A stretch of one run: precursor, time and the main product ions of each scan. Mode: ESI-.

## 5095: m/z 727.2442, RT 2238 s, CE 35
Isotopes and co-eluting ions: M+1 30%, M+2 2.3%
401.4937	146
468.3846	109
481.1359	313
502.3090	76
523.2815	117
541.4489	97
550.4175	256
551.4341	183
565.2234	182
568.6833	223
576.3037	144
606.5703	168
607.6226	180
636.5744	607
637.5458	96
649.4329	103
708.5015	760
709.3216	999

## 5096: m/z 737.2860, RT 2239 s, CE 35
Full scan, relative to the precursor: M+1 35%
334.0805	115
335.2330	999
337.0740	160
355.2740	341
440.0408	105
527.4805	102
545.2045	260
573.2975	156
584.2676	280
592.5526	182
599.3896	121
617.4971	154
677.2132	176
689.3491	608
692.7995	204
707.3869	141
718.4818	378
719.3044	309

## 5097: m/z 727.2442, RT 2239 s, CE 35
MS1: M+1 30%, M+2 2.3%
226.1270	206
325.1800	267
409.1713	177
481.1653	534
512.5250	170
519.5078	206
525.3022	347
550.2886	340
569.4741	698
576.8997	342
594.0353	172
612.3434	292
613.3524	224
636.3033	276
666.3949	357
692.3816	999
709.4220	548
710.3902	503

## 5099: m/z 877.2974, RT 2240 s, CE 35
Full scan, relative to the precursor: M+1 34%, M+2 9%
355.2897	151
371.1948	186
441.4507	217
461.3368	666
475.2852	999
476.4819	209
552.5203	207
614.1286	401
702.2558	146
730.4807	392
798.6315	190
800.5452	300
814.4160	314
819.6075	155
833.2270	664
834.5379	302
841.2763	149
860.6447	417

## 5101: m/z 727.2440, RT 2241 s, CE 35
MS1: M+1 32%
325.1748	144
338.3329	77
443.0792	91
453.5201	142
481.2159	77
517.2407	89
526.6757	117
551.2459	470
566.3209	103
610.3416	117
613.4863	107
628.5241	133
648.4156	76
681.5102	206
683.7962	132
684.4724	346
693.7015	82
710.5212	999

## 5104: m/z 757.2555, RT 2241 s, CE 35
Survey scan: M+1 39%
355.1777	999
401.3193	97

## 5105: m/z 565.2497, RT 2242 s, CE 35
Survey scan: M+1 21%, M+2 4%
200.9861	132
252.1405	114
355.2469	381
385.1194	540
389.3396	165
390.1151	234
431.5030	161
433.1682	679
437.3284	262
459.5330	248
478.4520	337
518.4326	240
519.6181	138
520.4041	186
522.4504	999
536.4498	299
539.2043	104
548.1144	756

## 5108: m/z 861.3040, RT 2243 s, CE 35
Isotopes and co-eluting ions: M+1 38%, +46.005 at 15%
292.9115	141
352.3138	156
359.2746	110
361.1816	166
409.1462	125
414.2991	91
459.2227	999
506.4122	98
697.2640	110
699.4553	149
721.7982	147
775.4384	94
797.3065	138
817.4120	275
824.9955	116
838.4726	119
841.4908	123
842.6425	94

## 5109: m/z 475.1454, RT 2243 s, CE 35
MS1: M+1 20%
156.9976	64
160.9577	150
172.9970	38
174.9596	243
205.1535	148
216.9963	53
297.0869	48
299.0877	201
343.3811	82
357.2501	95
381.1152	68
413.3006	125
415.2376	819
429.0348	134
430.2427	38
431.1024	38
439.0351	91
457.2285	999

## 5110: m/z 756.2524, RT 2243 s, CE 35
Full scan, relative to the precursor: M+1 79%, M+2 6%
285.1133	247
353.9623	194
579.6988	289
580.4669	197
589.5374	190
604.7894	188
609.2055	493
610.1906	220
611.4112	144
635.3638	230
647.4841	302
678.2550	176
689.8177	156
712.2516	932
734.1496	241
736.3837	206
737.3146	233
738.5211	999

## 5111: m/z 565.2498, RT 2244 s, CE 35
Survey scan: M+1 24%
201.1395	187
272.1029	288
343.1727	273
362.1379	203
385.3267	441
389.0264	184
390.4276	235
404.2465	284
429.2414	312
446.1976	192
455.1426	382
505.5650	493
506.3187	397
521.6464	208
523.0078	477
525.2421	391
548.3989	999
551.3900	181

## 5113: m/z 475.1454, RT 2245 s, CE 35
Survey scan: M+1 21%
156.9687	93
161.0559	62
172.9738	61
174.9218	275
205.1004	83
299.0951	111
343.1523	194
357.2358	157
379.3167	66
381.3191	85
413.0949	128
415.1487	676
428.2019	53
429.3659	41
430.3069	97
439.2806	137
456.6753	150
457.3086	999

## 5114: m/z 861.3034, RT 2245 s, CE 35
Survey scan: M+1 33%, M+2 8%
355.3624	71
361.1285	104
458.1739	91
459.2575	999
481.2385	81
505.4088	194
534.1937	269
670.3365	70
686.9926	175
696.2465	88
774.4631	104
775.5131	148
790.3975	154
812.1091	104
816.5086	203
817.4709	147
842.0773	132
843.4818	172

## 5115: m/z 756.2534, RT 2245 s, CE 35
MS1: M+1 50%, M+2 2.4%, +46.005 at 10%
299.1052	228
307.1180	334
327.1605	255
392.1333	344
417.3099	253
498.1918	220
551.1241	532
573.5328	254
579.4010	999
580.3892	297
587.2127	402
610.4842	480
663.7222	353
664.5872	530
711.3404	211
712.4747	763
737.4678	855
738.4249	746

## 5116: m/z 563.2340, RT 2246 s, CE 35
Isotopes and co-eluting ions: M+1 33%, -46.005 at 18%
225.2113	282
269.0862	481
387.3090	183
391.2916	258
401.2812	660
431.7902	258
445.2327	351
455.4977	407
461.5038	220
473.2269	191
477.4640	355
501.4111	282
503.2895	207
517.2418	999
519.2426	247
533.3658	919
543.5197	179
545.4234	784

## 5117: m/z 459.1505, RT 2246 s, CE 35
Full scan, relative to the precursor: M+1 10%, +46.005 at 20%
156.9710	199
173.0966	456
174.8976	364
179.0529	85
191.1117	119
193.0342	100
214.9991	96
233.0745	50
234.8334	56
297.1809	71
314.7870	33
327.3716	65
337.3383	42
341.2112	114
399.2512	702
417.2625	135
423.2684	93
441.2567	999

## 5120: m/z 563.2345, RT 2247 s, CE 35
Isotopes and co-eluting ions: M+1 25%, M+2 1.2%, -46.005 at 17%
190.8880	77
269.2114	255
327.1440	101
373.3021	134
375.2002	131
387.3184	145
401.2002	151
445.2831	193
477.2542	401
485.2192	175
489.3738	78
499.0702	86
503.1630	160
517.1581	999
519.2233	228
521.2952	147
533.3855	480
545.2281	539

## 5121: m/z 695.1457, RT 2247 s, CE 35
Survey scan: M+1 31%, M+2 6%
489.3211	210
517.2467	37
518.3306	69
651.2366	999

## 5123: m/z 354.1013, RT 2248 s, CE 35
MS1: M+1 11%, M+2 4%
120.0399	110
127.0155	63
132.9541	37
134.9269	93
147.1194	41
166.9432	198
171.0851	118
189.0397	999
191.0718	69
192.0416	38
192.9265	36
205.1307	140
211.0053	395
214.1717	57
223.0609	230
233.0856	57
266.9952	136

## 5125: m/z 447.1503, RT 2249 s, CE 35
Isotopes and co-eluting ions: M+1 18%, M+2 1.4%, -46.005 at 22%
401.2098	999

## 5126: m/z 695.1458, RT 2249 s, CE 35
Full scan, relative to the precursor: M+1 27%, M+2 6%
489.2307	280
651.2485	999

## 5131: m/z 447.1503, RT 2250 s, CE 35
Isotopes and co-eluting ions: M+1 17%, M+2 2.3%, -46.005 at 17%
401.1921	999

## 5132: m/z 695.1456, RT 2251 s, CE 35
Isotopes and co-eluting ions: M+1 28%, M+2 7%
489.1888	134
490.2852	255
532.3580	33
651.5028	327
652.2686	999

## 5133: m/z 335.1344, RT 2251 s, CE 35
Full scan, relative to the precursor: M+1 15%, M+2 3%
173.0367	999
215.1588	44
241.0063	147
245.0162	258
275.1060	533
317.1023	70

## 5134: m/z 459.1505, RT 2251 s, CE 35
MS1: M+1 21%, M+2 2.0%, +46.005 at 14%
131.1273	51
157.0513	167
173.0723	387
174.9826	479
190.9950	101
193.0491	85
214.9133	92
293.0282	128
323.0840	78
337.2947	52
341.3313	54
353.1519	72
399.3236	633
413.3658	89
415.3461	46
417.2885	61
423.2669	104
441.1635	999

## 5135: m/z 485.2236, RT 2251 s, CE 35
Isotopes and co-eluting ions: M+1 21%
439.2865	999

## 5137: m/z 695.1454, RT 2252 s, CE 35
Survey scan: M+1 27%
489.1857	284
490.1907	232
532.2829	40
651.2645	797
652.3044	999

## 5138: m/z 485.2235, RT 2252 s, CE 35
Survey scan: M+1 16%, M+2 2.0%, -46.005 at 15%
439.2704	999

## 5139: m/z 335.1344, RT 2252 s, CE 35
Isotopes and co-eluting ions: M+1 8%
173.0041	999
215.0887	62
241.0054	143
244.9976	279
275.0793	500
317.1673	74

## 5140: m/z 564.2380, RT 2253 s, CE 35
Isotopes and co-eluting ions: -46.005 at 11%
201.1488	150
270.1117	224
271.1943	288
288.2745	179
361.1118	148
381.1963	291
388.3201	243
402.1962	399
412.4738	202
431.5228	152
459.4030	219
460.1967	653
476.4772	602
504.3475	999
518.5146	437
519.1628	799
520.1956	498
546.3535	853

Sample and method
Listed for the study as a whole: Petroselinum crispum, blank sample
Instrument: LTQ-FT (Thermo Fisher Scientific)
Sample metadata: tissue: shoot; organism: Petroselinum crispum; treatment: cultivation shelf grown; cultivar: Paramount
Data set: LC-MS analysis of parsley
Accession: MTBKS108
